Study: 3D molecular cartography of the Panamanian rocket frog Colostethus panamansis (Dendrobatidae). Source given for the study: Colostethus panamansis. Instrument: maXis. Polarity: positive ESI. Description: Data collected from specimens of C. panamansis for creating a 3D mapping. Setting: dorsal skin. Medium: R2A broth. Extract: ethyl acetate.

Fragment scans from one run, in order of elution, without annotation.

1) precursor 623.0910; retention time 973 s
126.0043|4  269.9637|5  289.9705|9  291.9653|5  331.9848|14
333.9810|4  351.9939|9  353.9886|5  374.0004|4  394.0070|22
414.0170|16  416.0124|14  456.0295|20  458.0256|7  476.0384|23
478.0352|37  479.0343|6  540.0562|90  541.0583|11  558.0682|30
559.0729|4  623.0900|100

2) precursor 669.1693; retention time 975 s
113.0863|9  152.0711|26  173.1116|7  209.0714|7  230.1375|15
236.1016|7  344.0238|8  379.0927|8  408.1729|7  414.8232|7
417.0073|7  515.7451|10  532.1152|8  540.0543|9  558.0681|7
567.7667|8  612.3695|7  622.0854|100  623.0943|15  627.8703|10
629.8138|8  656.9133|9

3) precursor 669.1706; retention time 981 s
112.0600|20  136.0730|12  137.0711|6  152.0692|14  190.0798|7
222.0972|6  227.0477|6  236.0961|6  284.8915|5  299.0686|6
299.1507|6  331.0999|5  389.6768|5  502.1913|6  512.1851|6
512.2607|8  535.2556|5  540.1069|7  557.1841|6  622.0886|100
623.0837|11  624.1097|6

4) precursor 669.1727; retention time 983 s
97.0388|12  112.0603|6  136.0774|14  139.0674|7  152.0702|40
187.1389|8  226.1004|6  241.1089|6  253.0277|6  373.1189|8
383.8469|6  456.0663|7  459.1630|6  474.0814|11  477.9529|6
495.2308|7  540.0476|7  547.1743|8  621.4212|6  622.0875|100
623.0785|7  667.2983|7

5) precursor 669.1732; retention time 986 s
112.0580|10  112.0851|7  136.0760|7  152.0675|18  153.0678|10
279.1365|6  288.9444|5  306.9542|5  334.8870|6  366.0727|5
404.0395|6  459.1081|6  463.9785|6  497.0915|7  502.0129|6
504.0714|5  540.0728|12  559.8336|6  560.7487|5  581.2824|5
622.0913|100  623.0961|5

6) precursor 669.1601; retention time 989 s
112.0613|13  136.0818|5  152.0305|5  152.0705|26  195.0181|5
255.0988|6  256.1422|5  269.9682|6  322.0828|5  338.8447|5
407.0515|4  443.9917|5  448.0020|4  487.1711|6  518.0502|4
519.2025|4  540.0551|7  541.0623|4  565.2052|7  607.2679|4
622.0889|100  623.0909|19

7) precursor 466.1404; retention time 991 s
112.0650|9  152.0679|8  178.0878|42  188.0808|4  190.0910|49
191.0936|6  205.1125|5  208.1045|26  212.1501|4  216.1198|5
236.1004|23  254.1127|100  255.1118|6  256.1161|5  263.9760|4
281.9001|5  310.1534|4  319.1313|4  366.9081|4  370.0299|4
381.0229|5  400.4709|4

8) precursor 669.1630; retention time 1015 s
112.0589|15  113.0559|6  152.0724|37  174.1050|6  177.0114|8
204.1025|6  204.9933|6  278.9310|6  280.0609|9  323.9228|6
323.9712|6  476.0512|7  518.0994|6  540.0518|9  589.9868|7
590.8749|6  622.0854|100  623.0920|29  623.3643|7  624.0989|9
634.0375|5  659.0571|6

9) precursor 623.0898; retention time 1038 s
269.9621|4  287.9762|4  289.9711|6  290.9547|4  331.9843|12
333.9817|4  351.9921|7  353.9887|5  373.9996|4  394.0078|18
396.0036|4  414.0150|13  416.0115|12  456.0291|16  458.0253|6
476.0388|20  478.0348|34  479.0322|4  540.0557|87  541.0587|11
558.0684|26  623.0903|100

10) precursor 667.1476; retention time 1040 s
112.0641|11  136.0771|6  152.0704|14  200.9439|8  218.0905|7
226.0884|5  250.1138|5  276.0894|7  280.0679|7  287.9575|6
324.1228|6  355.8934|8  414.0060|5  450.4124|6  476.0705|6
520.0401|5  558.0590|13  559.8528|6  575.7458|5  621.9175|6
622.0876|100  623.0963|36

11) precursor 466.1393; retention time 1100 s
97.0413|4  112.0585|10  113.0709|4  136.0719|6  152.0670|5
156.0621|4  178.0904|50  179.0916|6  185.0713|5  190.0896|37
208.1024|44  209.1004|7  214.1228|4  236.0982|19  236.1474|3
252.1303|4  254.1115|100  255.0259|4  255.1102|11  324.2520|4
330.1008|4  376.1823|3

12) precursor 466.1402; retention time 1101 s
101.0680|4  112.0615|7  136.0955|4  152.0760|4  153.0577|5
158.0757|4  173.1002|4  174.0842|5  178.0888|37  179.0965|7
190.0881|25  191.0884|10  206.1332|5  208.1023|33  209.1086|5
236.1026|17  237.0823|4  254.1135|100  255.1140|13  280.2335|5
370.6616|5  402.6801|4

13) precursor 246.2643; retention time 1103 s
102.0981|12  106.0954|6  148.0695|7  154.0869|5  166.0043|6
193.1461|5  200.1127|8  202.2362|9  228.2595|16  246.2657|100

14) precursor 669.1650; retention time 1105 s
112.0594|12  130.0750|6  145.1113|5  152.0671|21  198.0984|6
203.0842|6  221.1008|5  244.1666|7  247.1613|5  257.0692|5
277.1330|6  324.0872|6  342.0988|5  420.1171|13  446.1214|6
456.2779|5  497.6881|5  540.0594|9  558.1044|7  619.3561|5
622.0839|100  623.0923|11

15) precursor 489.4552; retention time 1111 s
118.0951|6  131.0201|5  159.0639|5  173.1483|5  181.0489|4
193.1178|4  209.1340|6  218.0753|5  230.9240|5  271.1459|6
276.0968|12  281.1050|4  292.1583|6  386.2325|5  426.3792|6
432.2334|5  444.2553|4  444.3903|100  445.3942|33  446.3960|5
486.2371|6  489.4523|44

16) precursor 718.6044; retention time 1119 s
107.0964|6  109.1077|6  142.9518|6  143.0893|6  151.1640|6
163.2003|6  237.2375|6  239.2702|6  276.1659|6  281.1229|12
297.1069|6  341.3351|7  346.1215|9  382.1894|6  474.2103|6
554.9939|7  575.5615|29  576.5519|6  577.5740|100  578.5754|26
579.5800|13  622.1078|6

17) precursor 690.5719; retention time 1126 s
95.0919|12  135.1295|10  137.1434|8  164.9335|14  208.0982|15
225.1052|9  230.0801|9  237.2402|10  238.9348|8  254.1113|23
280.2952|16  282.2976|11  315.1607|9  344.1247|8  359.1191|9
377.1830|12  403.2328|8  548.5582|9  549.5417|100  550.5388|37
551.5518|40  552.5596|14

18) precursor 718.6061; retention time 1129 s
101.1174|6  119.0971|4  121.1152|4  149.1421|5  151.1577|6
213.0288|5  224.1688|4  239.2631|5  240.9947|5  247.2658|5
265.2770|7  281.2926|4  308.3231|8  313.2896|5  339.3252|7
372.1893|5  375.1958|5  575.5597|37  576.5673|14  577.5719|100
578.5779|51  579.5858|8

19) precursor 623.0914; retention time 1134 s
287.9757|6  289.9699|9  290.9555|5  291.9637|7  311.9761|5
331.9843|12  333.9807|6  351.9928|8  353.9907|6  374.0003|5
394.0052|25  414.0143|16  416.0121|21  456.0312|20  458.0226|7
476.0371|21  478.0333|41  479.0343|5  540.0577|100  541.0617|12
558.0724|28  623.0897|98

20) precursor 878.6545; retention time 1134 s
137.0698|7  138.0714|6  164.9405|6  188.1045|7  220.0558|16
237.2420|7  265.2701|6  268.0798|7  297.1582|6  304.1064|13
326.0931|13  357.0379|7  421.2608|7  575.5555|100  576.5563|28
577.5316|8  577.5683|23  740.5542|6  756.8608|9  794.6048|8
861.6358|6  878.6643|6

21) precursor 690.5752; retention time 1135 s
97.1145|7  101.0718|7  135.0880|7  149.1427|12  212.9943|9
219.2314|11  234.8733|6  239.2669|17  254.1155|16  280.2824|12
282.3033|17  311.2876|7  313.2980|14  353.2766|7  389.0599|6
395.2383|7  397.1082|7  549.5378|100  550.5390|71  551.5557|86
552.5605|29  589.0374|6

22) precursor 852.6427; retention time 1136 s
132.0794|5  184.9309|5  188.1153|9  209.1357|9  209.1756|8
211.0719|6  239.2579|9  241.1480|5  275.1115|6  304.1038|9
311.2923|9  356.1262|6  390.0015|6  452.2464|5  462.1404|6
532.3409|5  536.2483|8  549.5394|100  550.5386|45  551.5466|14
662.3621|6  810.8542|6

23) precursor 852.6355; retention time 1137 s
95.0965|6  142.9550|7  157.1523|5  175.1307|5  188.1109|17
214.0835|5  220.0568|11  245.1402|5  268.0796|9  275.1792|5
291.1103|5  300.0910|6  442.1696|5  449.1585|5  513.1918|5
549.5386|100  550.5397|24  551.5414|9  567.3911|5  649.3892|5
769.5887|9  816.6264|6

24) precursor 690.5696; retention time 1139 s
95.0918|5  97.1135|4  121.1163|8  123.1295|4  155.0285|4
217.1398|4  221.2509|5  230.1882|4  237.2445|10  239.2630|11
249.1628|3  280.2930|5  282.2996|9  307.2227|4  311.2899|10
313.2973|4  314.3093|4  498.2575|4  549.5397|100  550.5485|31
551.5566|52  552.5493|17

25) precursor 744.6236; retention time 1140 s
111.0924|10  135.1310|14  164.0234|8  169.0236|10  171.0820|9
233.1732|8  245.1174|25  247.2643|15  266.2822|12  308.3210|27
341.1928|8  355.1687|18  355.3027|9  429.2597|10  533.3697|8
574.1325|8  578.5635|10  601.5197|9  603.5917|100  604.5930|24
605.6035|12  741.6044|12

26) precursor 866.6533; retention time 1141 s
154.1001|8  188.1147|17  216.1169|6  250.0664|7  277.1565|7
331.0905|6  355.2688|6  356.2150|7  381.1932|6  512.3619|5
526.1041|6  563.5552|100  564.5549|44  565.5525|6  622.0809|8
749.3353|6  782.6045|12  783.6075|11  830.6519|7  848.6636|8
851.1328|6  866.6562|7

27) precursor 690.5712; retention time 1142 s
95.0915|6  109.1102|6  121.1063|5  149.1936|4  176.1623|4
177.1706|4  211.2303|5  221.2478|6  235.1560|4  239.2643|16
240.2614|7  244.1653|4  254.1176|7  280.2850|6  282.3065|6
311.2824|4  313.3015|11  547.5228|6  549.5403|100  550.5500|32
551.5573|56  552.5571|29

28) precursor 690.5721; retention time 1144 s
95.0930|7  109.1123|4  111.1242|4  123.1307|4  125.1370|4
127.1571|4  135.1284|4  219.2259|8  237.2445|9  239.2576|7
280.2892|7  291.2523|4  311.2841|5  313.3094|7  341.1876|6
381.3184|5  423.3909|4  549.5345|100  550.5397|30  551.5547|55
552.5608|17  553.5590|5

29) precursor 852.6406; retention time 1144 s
135.1264|5  140.0809|5  164.9345|6  188.1112|9  196.1220|4
206.1223|11  220.0610|9  237.2604|4  239.2573|6  268.0759|5
286.0986|6  311.2797|4  352.2556|4  469.2306|4  549.5392|100
550.5439|54  551.5441|18  552.5482|6  660.3232|4  768.5963|4
834.6253|4  835.6279|5

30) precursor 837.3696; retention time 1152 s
131.0351|6  139.0443|6  173.1121|7  207.2319|6  231.1503|5
238.1304|5  262.9826|5  265.1313|12  304.1524|6  338.1932|6
397.2506|5  431.1960|8  465.2741|7  501.5107|5  580.4277|5
595.4626|5  740.5869|8  747.3630|9  748.3840|12  791.3667|6
835.4054|6  837.3706|100

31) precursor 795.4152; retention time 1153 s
143.0840|2  165.1050|2  173.1152|2  207.1163|3  237.1265|3
242.3079|2  267.1940|2  288.1748|6  331.2462|3  376.2564|2
467.1423|2  533.2888|2  660.4056|2  667.5110|2  705.4074|10
706.4037|3  737.2826|3  742.8737|2  749.3958|5  749.4406|4
793.5912|2  795.4170|100

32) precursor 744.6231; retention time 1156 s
115.0917|5  123.0553|8  129.1363|5  131.0493|8  151.1633|6
163.1095|5  165.0332|5  167.1170|5  177.1801|6  179.0878|5
188.1210|7  193.0620|5  260.1847|5  265.2736|7  308.3193|6
339.3252|5  578.5840|8  599.5541|6  603.5923|100  604.5928|47
605.6078|21  606.5960|5

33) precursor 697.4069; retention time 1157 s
101.0712|3  122.0831|4  125.0291|4  137.0673|6  142.9561|3
181.1061|6  232.0431|4  234.0909|4  241.2548|3  301.2246|3
317.2410|3  337.1409|4  351.2104|5  351.2455|5  369.2677|5
415.1573|4  477.3026|3  552.5546|3  553.5582|13  695.4963|7
695.5276|8  697.4084|100

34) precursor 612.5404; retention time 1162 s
99.0181|7  99.0479|8  107.0954|7  114.0638|13  132.0757|13
193.0968|8  209.2087|23  210.2104|12  226.2376|21  237.2492|7
269.9961|6  280.2605|13  308.3282|7  313.2260|6  322.2678|75
323.2738|20  340.2804|100  341.2856|7  358.3051|7  453.2885|7
456.1067|7  494.3434|6

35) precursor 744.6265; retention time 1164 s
95.1181|4  121.0757|5  177.1766|4  190.0903|5  191.0081|6
201.1454|5  237.1374|5  245.1151|8  247.2647|6  265.2782|6
302.1466|7  303.1559|8  323.3355|5  369.2608|4  381.2111|4
578.5632|5  578.5957|4  600.5541|7  603.5898|100  604.5996|38
605.5983|30  741.6118|5

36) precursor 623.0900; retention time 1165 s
287.9733|5  289.9733|7  291.9656|6  329.9869|5  331.9847|14
351.9948|8  353.9852|5  374.0002|6  394.0070|23  396.0032|5
414.0156|14  416.0103|14  456.0300|19  458.0236|9  476.0380|25
478.0324|36  479.0327|5  540.0566|99  541.0591|11  558.0690|29
559.0690|5  623.0915|100

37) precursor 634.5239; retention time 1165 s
99.0541|8  124.0904|7  133.0796|7  139.0908|8  173.1305|7
174.9875|7  182.1769|8  209.0930|8  259.1315|9  279.1637|7
295.1858|7  329.2835|7  335.2512|8  337.1338|8  345.0469|11
380.2668|7  448.2936|7  495.4729|7  543.3157|9  616.5242|8
632.4470|11  634.5278|100

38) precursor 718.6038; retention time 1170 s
95.0928|6  97.1098|6  111.1191|3  121.1101|4  123.1256|3
137.1431|4  237.2438|7  239.2601|3  265.2791|14  266.2808|4
308.3268|6  311.2888|6  313.3044|5  339.3311|3  340.3306|3
341.3444|3  575.5582|42  576.5615|22  577.5711|100  578.5760|40
579.5752|13  580.5851|2

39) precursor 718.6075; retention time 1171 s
96.0978|2  97.1121|3  109.1069|3  111.1257|5  121.1109|3
135.1272|4  149.1426|2  237.2429|3  239.2607|6  265.2753|4
266.2800|2  280.2861|4  308.3222|5  311.2823|3  313.3065|3
339.3243|5  341.3335|2  575.5530|37  576.5645|15  577.5720|100
578.5734|39  579.5818|9

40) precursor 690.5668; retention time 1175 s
95.0938|8  97.1124|8  107.0988|5  109.1105|9  121.1147|9
123.1278|5  124.1301|5  127.1575|4  137.1426|7  189.1393|4
219.2254|6  237.2479|8  239.2612|14  311.2891|10  313.3017|7
319.2498|5  324.1927|5  337.2631|4  549.5376|100  550.5418|48
551.5543|74  552.5650|14

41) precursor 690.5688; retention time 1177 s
95.0936|10  109.1128|10  123.1289|6  127.1247|5  137.1503|6
179.1172|4  219.2244|5  237.2420|7  239.2637|17  272.0751|4
280.2886|7  282.2982|9  307.1306|4  311.2833|8  313.2962|5
314.1063|5  391.2803|4  549.5372|100  550.5442|43  551.5551|70
552.5684|14  618.4796|4

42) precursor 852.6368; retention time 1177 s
97.1102|3  135.1407|2  188.1077|8  206.1176|3  219.2351|3
220.0579|6  237.2420|4  239.2644|4  250.0699|3  268.0899|5
286.0927|4  299.0855|3  300.0914|3  304.1048|4  311.1855|3
549.5380|100  550.5452|30  551.5568|12  768.5889|4  816.6088|3
850.9736|2  852.6306|3

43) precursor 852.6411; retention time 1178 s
105.0814|3  109.1162|3  117.1023|5  123.1319|3  139.1218|3
180.1223|3  181.1058|3  188.1071|7  206.1177|4  208.0636|3
220.0586|9  237.2464|3  286.0993|3  304.1106|3  355.1029|6
512.2283|3  548.5087|3  549.5363|100  550.5412|39  551.5475|12
768.5837|5  852.6536|4

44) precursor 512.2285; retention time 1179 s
124.0500|19  225.9500|17  239.9471|29  240.9477|21  241.9607|52
242.9653|29  243.9657|67  257.9563|51  258.9651|18  259.9616|93
261.9793|17  267.9469|19  269.9433|39  283.9394|27  284.9526|20
285.9404|48  287.9549|28  301.9610|24  303.9561|42  352.0812|20
510.2325|44  512.2334|100

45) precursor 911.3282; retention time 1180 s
96.0543|5  103.0892|9  115.0828|6  132.0792|6  147.1141|17
249.1708|7  314.3716|6  326.1029|6  389.0010|6  413.2091|6
424.1194|6  432.1345|6  554.0603|100  554.1479|6  555.0625|14
556.0546|19  686.1619|9  894.2905|8  909.4326|6  909.5128|8
909.6682|7  911.3253|12

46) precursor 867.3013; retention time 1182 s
99.0936|8  103.0877|7  107.0949|7  110.1197|8  135.1249|6
137.1125|6  209.1514|6  241.9954|6  262.9708|6  268.0870|9
337.1440|6  444.3618|6  554.0566|100  555.0536|7  561.5298|8
563.5533|81  564.5588|50  565.5598|11  686.1274|7  732.5938|6
850.2974|7  867.2927|12

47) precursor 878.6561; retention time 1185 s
136.0840|5  138.0688|4  149.1464|5  151.1104|4  152.0828|4
154.1075|4  188.1075|8  220.0664|5  237.2533|5  262.9808|5
265.2797|7  268.0831|10  290.0737|4  326.0898|10  366.1855|4
575.5552|100  576.5568|52  577.5660|11  578.5728|4  794.5943|7
843.6098|3  860.6536|6

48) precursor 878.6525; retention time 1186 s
108.1029|3  111.1255|4  121.1134|5  135.1294|4  188.1035|3
206.1276|7  219.2330|4  220.0598|11  237.2416|4  247.2663|3
265.2772|4  286.0992|11  290.0704|3  326.0887|3  563.5598|3
575.5584|100  576.5617|36  577.5758|8  578.5577|3  794.6104|7
842.6326|4  860.6490|3

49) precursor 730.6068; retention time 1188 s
95.0946|9  123.1233|12  137.1126|7  149.1438|6  162.0837|9
164.0233|6  165.1849|6  169.0539|6  169.0990|6  174.0740|6
180.9160|6  294.3077|6  295.1835|6  357.1808|5  415.2493|6
575.5600|6  589.5707|100  590.5785|45  591.5892|21  592.6045|7
728.5263|6  728.5690|6

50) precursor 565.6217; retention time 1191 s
97.0800|6  126.1018|6  212.9913|6  239.9476|5  242.2446|6
281.3227|7  282.3041|64  283.3109|15  299.3318|17  303.2290|5
309.3498|6  310.3400|100  311.3435|18  312.3429|9  327.3644|13
439.1906|6  512.2230|6  512.2606|6  530.2145|6  547.6031|6
562.4633|7  563.3168|7

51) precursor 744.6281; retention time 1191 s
125.1405|12  135.1316|7  164.0160|8  181.1068|7  189.1080|9
191.0111|7  197.0957|8  234.0347|9  253.1001|6  279.0897|7
309.2122|6  334.1436|7  355.1662|6  389.1897|10  600.5450|10
603.5936|100  604.5953|27  605.5985|26  618.5599|6  674.3772|8
698.5484|12  741.5834|10

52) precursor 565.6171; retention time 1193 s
133.0044|8  133.1161|7  150.1072|8  187.1116|7  212.9888|10
281.3172|17  282.3069|100  283.3037|13  293.1949|8  293.2306|7
299.3365|23  309.3517|19  310.3371|73  311.3431|17  312.3437|15
327.3688|9  330.3715|7  351.0956|7  359.0180|12  502.2469|7
530.2251|9  565.6133|8

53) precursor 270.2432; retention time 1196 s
99.0859|6  112.0847|11  113.0825|6  119.0973|7  122.1174|7
167.1289|9  168.1194|55  169.1012|7  179.1368|15  189.1325|7
193.1550|7  194.1054|9  206.1372|7  207.1645|16  212.9942|6
224.1441|9  225.1792|100  226.1216|8  226.1669|31  227.1667|9
231.1774|7  270.2439|11

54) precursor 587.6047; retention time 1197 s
133.1148|6  149.0328|6  169.1015|7  170.1079|5  173.0875|5
211.1085|5  212.9953|6  237.1335|8  253.0251|6  288.2036|7
289.9696|5  305.2808|10  323.1845|11  338.1542|6  340.2845|7
354.2199|6  393.9845|7  452.3655|7  511.2538|7  558.0622|10
584.3256|6  587.6010|100

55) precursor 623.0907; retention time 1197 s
126.0031|6  289.9695|4  291.9672|5  331.9844|7  350.0000|4
352.0064|4  353.9926|4  354.9695|4  374.0070|4  394.0064|17
414.0168|12  416.0146|11  456.0310|18  458.0221|6  476.0371|16
478.0332|35  479.0321|5  540.0545|79  541.0645|7  558.0683|21
559.0733|4  623.0907|100

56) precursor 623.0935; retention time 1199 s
204.9977|5  289.9664|7  290.9552|6  329.9906|5  331.9833|10
351.9909|11  373.9995|5  394.0071|18  396.0023|6  414.0156|12
416.0095|14  416.9918|6  456.0288|18  458.0312|5  476.0366|18
478.0347|31  479.0346|4  540.0557|89  541.0579|8  558.0690|29
559.0713|5  623.0891|100

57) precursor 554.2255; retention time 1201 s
131.0190|10  223.0828|86  224.0824|20  225.0649|65  226.0605|12
227.0664|20  267.0233|10  269.0031|10  283.9741|12  285.0374|65
286.0378|25  299.0882|79  301.0909|12  303.0446|12  355.1048|100
356.1015|26  357.0989|10  359.0708|10  360.0513|10  372.1262|9
551.6810|28  552.6876|13

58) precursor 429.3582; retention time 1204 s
95.1015|5  137.0850|3  150.1108|3  158.9798|5  173.0934|3
179.0975|3  190.0474|3  196.9980|4  212.9962|7  222.9939|4
226.9742|5  238.1685|4  251.0567|4  254.1823|3  271.2158|3
291.1519|3  298.1973|3  383.2663|4  415.0309|3  427.3381|18
427.4345|3  429.3588|100

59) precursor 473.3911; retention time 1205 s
101.1156|5  147.9171|4  158.9820|4  166.1014|3  191.0126|3
193.1034|3  209.1086|3  209.1720|4  212.9999|6  218.9802|3
240.9225|4  257.2101|3  262.1790|3  270.9588|10  282.0030|4
302.0285|3  329.2169|3  357.1852|5  393.1705|4  470.4138|4
471.3735|42  473.3888|100

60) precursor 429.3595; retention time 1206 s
112.9690|8  137.0854|7  149.1452|7  157.0032|10  158.9789|55
164.9160|7  165.0092|9  175.0500|7  176.0454|7  189.0280|7
191.0116|8  192.1363|7  213.0035|7  226.9754|26  233.1353|7
257.2189|7  371.2064|8  381.3011|13  382.2705|11  383.2906|8
427.3401|68  429.3594|100

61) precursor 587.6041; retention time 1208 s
158.9771|8  174.0252|6  175.9870|6  177.0716|6  186.0920|6
204.0809|10  209.0897|6  212.9964|10  228.9471|7  239.1115|6
251.0578|13  258.9641|7  267.0627|6  281.9942|6  284.1235|6
319.0273|6  325.2216|7  339.0307|10  360.3643|6  414.0204|6
584.4173|6  587.6039|100

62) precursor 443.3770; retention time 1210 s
122.9579|4  128.9583|5  140.0574|4  158.9805|5  173.0851|4
212.9908|4  234.9605|4  251.0533|9  253.0540|5  262.9713|6
270.9519|4  292.2306|4  316.2194|4  337.0482|5  340.1969|4
369.1889|4  375.2659|4  399.2758|4  407.0732|5  418.1288|4
441.3528|6  443.3780|100

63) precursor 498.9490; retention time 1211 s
157.0130|7  158.9797|100  161.0296|7  161.1491|7  162.0609|12
195.1140|11  224.9614|13  226.9722|68  227.9709|9  245.1321|9
275.0077|8  304.1450|8  310.1745|7  365.2285|8  381.0140|7
416.1925|7  433.2969|9  434.2762|7  441.2604|7  451.2869|7
461.4366|7  497.4446|7
